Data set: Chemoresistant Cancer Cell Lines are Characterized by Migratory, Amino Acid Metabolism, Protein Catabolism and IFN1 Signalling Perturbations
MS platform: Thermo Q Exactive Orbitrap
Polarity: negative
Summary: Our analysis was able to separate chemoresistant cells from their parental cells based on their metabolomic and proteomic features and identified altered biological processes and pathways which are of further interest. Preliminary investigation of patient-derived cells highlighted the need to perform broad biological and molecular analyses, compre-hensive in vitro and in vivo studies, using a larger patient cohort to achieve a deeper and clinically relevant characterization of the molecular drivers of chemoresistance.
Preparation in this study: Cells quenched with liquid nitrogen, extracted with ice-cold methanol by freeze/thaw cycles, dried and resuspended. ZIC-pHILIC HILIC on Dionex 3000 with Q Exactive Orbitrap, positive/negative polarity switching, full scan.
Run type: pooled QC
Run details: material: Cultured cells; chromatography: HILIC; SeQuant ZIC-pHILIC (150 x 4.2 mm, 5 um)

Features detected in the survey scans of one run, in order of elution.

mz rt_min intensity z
371.7566 15.54 8.5e5 -
634.6206 15.54 8.2e5 -
375.7631 15.54 7.9e5 -
510.6731 15.54 7.8e5 -
632.6223 15.54 7.3e5 -
405.7409 15.54 6.7e5 -
393.7640 15.54 6.0e5 -
504.6952 15.54 5.7e5 -
558.6769 15.54 5.3e5 -
365.7814 15.54 5.0e5 -
314.7839 15.54 4.9e5 -
136.9143 15.55 3.3e6 -
530.6732 15.55 2.5e6 -
462.7017 15.55 1.8e6 -
534.6693 15.55 1.7e6 -
654.6056 15.55 1.5e6 -
453.7179 15.55 1.4e6 -
463.6995 15.55 1.4e6 -
519.6588 15.55 1.3e6 -
588.6330 15.55 1.2e6 -
436.7183 15.55 1.2e6 -
528.6758 15.55 1.1e6 -
394.7603 15.55 1.0e6 -
483.6962 15.55 9.7e5 -
650.5853 15.55 9.2e5 -
425.7385 15.55 8.2e5 -
557.6776 15.55 6.3e5 -
576.6612 15.55 5.8e5 -
822.4465 15.55 4.7e5 -
708.5444 15.55 3.9e5 -
598.6431 15.57 2.5e6 -
578.6781 15.57 1.8e6 -
600.6405 15.57 1.4e6 -
638.6342 15.57 1.3e6 -
423.7405 15.57 1.2e6 -
398.7671 15.57 1.1e6 -
297.8827 15.57 1.1e6 -
395.7593 15.57 1.1e6 -
403.7442 15.57 1.1e6 -
456.7244 15.57 1.0e6 -
